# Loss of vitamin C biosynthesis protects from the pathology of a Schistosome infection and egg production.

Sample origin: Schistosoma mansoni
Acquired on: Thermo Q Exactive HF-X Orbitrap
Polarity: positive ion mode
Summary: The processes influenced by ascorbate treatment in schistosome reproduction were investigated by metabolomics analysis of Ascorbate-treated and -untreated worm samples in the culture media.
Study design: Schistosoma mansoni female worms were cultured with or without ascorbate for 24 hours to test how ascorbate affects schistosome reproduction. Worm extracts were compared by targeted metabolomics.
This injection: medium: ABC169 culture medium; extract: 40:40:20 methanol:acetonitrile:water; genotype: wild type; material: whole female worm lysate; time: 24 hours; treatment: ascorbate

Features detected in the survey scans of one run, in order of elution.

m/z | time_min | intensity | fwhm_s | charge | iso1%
776.081 | 9.19 | 9.3e4 | 5 | - | -
168.068 | 9.19 | 9.3e4 | 19 | - | -
170.128 | 9.19 | 9.1e4 | 15 | - | -
371.036 | 9.19 | 8.4e4 | 15 | - | -
431.085 | 9.19 | 8.2e4 | 26 | - | -
809.586 | 9.19 | 7.8e4 | 9 | - | -
123.030 | 9.19 | 5.5e4 | 51 | - | -
471.999 | 9.21 | 2.6e5 | 21 | - | -
963.062 | 9.21 | 2.1e5 | 33 | - | -
963.464 | 9.21 | 2.0e5 | 23 | - | -
180.086 | 9.21 | 8.4e4 | 16 | - | -
140.002 | 9.21 | 8.3e4 | 31 | - | -
258.150 | 9.21 | 5.5e4 | 10 | - | -
532.007 | 9.21 | 5.0e4 | 10 | - | -
109.028 | 9.23 | 1.9e6 | 10 | 1 | 5
487.973 | 9.23 | 1.9e5 | 19 | - | -
962.768 | 9.23 | 1.4e5 | 11 | - | -
113.107 | 9.23 | 1.4e5 | 22 | - | -
414.320 | 9.23 | 9.6e4 | 41 | - | -
152.057 | 9.23 | 8.7e4 | 6 | - | -
158.154 | 9.23 | 4.6e4 | 9 | - | -
836.613 | 9.25 | 8.4e4 | 34 | - | -
257.149 | 9.25 | 8.0e4 | 9 | - | -
407.165 | 9.25 | 7.5e4 | 8 | - | -
875.693 | 9.27 | 1.7e5 | 32 | - | -
483.182 | 9.27 | 1.3e5 | 14 | - | -
198.076 | 9.27 | 7.3e4 | 38 | - | -
194.081 | 9.27 | 6.0e4 | 11 | - | -
283.018 | 9.29 | 6.8e5 | 13 | - | -
262.139 | 9.29 | 3.1e5 | 11 | - | -
304.160 | 9.29 | 2.1e5 | 9 | - | -
262.906 | 9.29 | 8.4e4 | 20 | - | -
761.585 | 9.29 | 7.0e4 | 28 | - | -
284.221 | 9.29 | 5.5e4 | 8 | - | -
159.076 | 9.29 | 4.4e4 | 10 | - | -
243.026 | 9.31 | 1.5e6 | 9 | 1 | 6
315.079 | 9.31 | 1.3e6 | 14 | - | -
261.036 | 9.31 | 5.0e5 | 17 | - | -
290.145 | 9.31 | 2.0e5 | 11 | - | -
963.165 | 9.31 | 2.0e5 | 9 | - | -
445.166 | 9.31 | 1.8e5 | 20 | - | -
298.992 | 9.31 | 1.7e5 | 14 | - | -
469.202 | 9.31 | 1.2e5 | 14 | - | -
125.107 | 9.31 | 1.1e5 | 6 | - | -
876.061 | 9.31 | 9.3e4 | 7 | - | -
806.566 | 9.31 | 7.6e4 | 28 | - | -
331.053 | 9.31 | 7.5e4 | 18 | - | -
204.994 | 9.31 | 7.4e4 | 20 | - | -
273.036 | 9.33 | 2.4e5 | 11 | - | -
424.154 | 9.33 | 1.1e5 | 11 | - | -
137.065 | 9.33 | 1.0e5 | 31 | - | -
267.107 | 9.33 | 9.5e4 | 16 | - | -
829.279 | 9.33 | 8.6e4 | 18 | - | -
145.133 | 9.33 | 8.4e4 | 30 | - | -
202.107 | 9.33 | 7.0e4 | 24 | - | -
154.044 | 9.33 | 3.9e4 | 18 | - | -
276.154 | 9.35 | 1.4e5 | 8 | - | -
963.661 | 9.35 | 8.3e4 | 16 | - | -
164.930 | 9.35 | 7.6e4 | 18 | - | -
219.005 | 9.37 | 9.0e5 | 9 | 1 | 9
237.015 | 9.37 | 3.5e5 | 11 | - | -
313.028 | 9.37 | 2.4e5 | 10 | - | -
93.045 | 9.37 | 1.6e5 | 39 | - | -
140.994 | 9.37 | 8.9e4 | 10 | - | -
329.002 | 9.37 | 7.7e4 | 11 | - | -
180.903 | 9.37 | 6.4e4 | 18 | - | -
105.110 | 9.37 | 6.2e4 | 15 | - | -
657.232 | 9.37 | 6.0e4 | 11 | - | -
212.164 | 9.37 | 5.2e4 | 14 | - | -
239.105 | 9.38 | 3.8e5 | 5 | - | -
851.261 | 9.38 | 2.7e5 | 13 | 1 | 31
142.948 | 9.38 | 2.4e5 | 21 | - | -
846.306 | 9.38 | 2.2e5 | 18 | 1 | 35
156.079 | 9.38 | 2.1e5 | 9 | - | -
419.187 | 9.38 | 2.1e5 | 12 | - | -
158.165 | 9.38 | 1.8e5 | 24 | - | -
875.967 | 9.38 | 1.3e5 | 26 | - | -
111.044 | 9.38 | 1.1e5 | 26 | - | -
965.258 | 9.38 | 9.6e4 | 15 | - | -
405.198 | 9.38 | 8.7e4 | 38 | - | -
867.235 | 9.38 | 8.6e4 | 14 | - | -
152.070 | 9.38 | 7.7e4 | 16 | - | -
298.095 | 9.38 | 7.4e4 | 6 | - | -
166.097 | 9.38 | 6.2e4 | 7 | - | -
297.081 | 9.38 | 6.0e4 | 14 | - | -
188.091 | 9.38 | 5.8e4 | 17 | - | -
156.088 | 9.38 | 5.0e4 | 18 | - | -
83.048 | 9.38 | 4.7e4 | 10 | - | -
427.093 | 9.40 | 1.2e6 | 14 | 1 | 12
246.206 | 9.40 | 1.7e5 | 34 | - | -
156.081 | 9.40 | 1.2e5 | 21 | - | -
875.602 | 9.40 | 9.2e4 | 10 | - | -
465.049 | 9.40 | 8.3e4 | 14 | - | -
476.197 | 9.40 | 6.7e4 | 7 | - | -
343.039 | 9.40 | 6.2e4 | 9 | - | -
156.083 | 9.40 | 6.1e4 | 16 | - | -
391.181 | 9.40 | 4.9e4 | 9 | - | -
82.065 | 9.40 | 4.8e4 | 13 | - | -
344.227 | 9.40 | 4.8e4 | 21 | - | -
157.080 | 9.42 | 8.5e5 | 39 | - | -
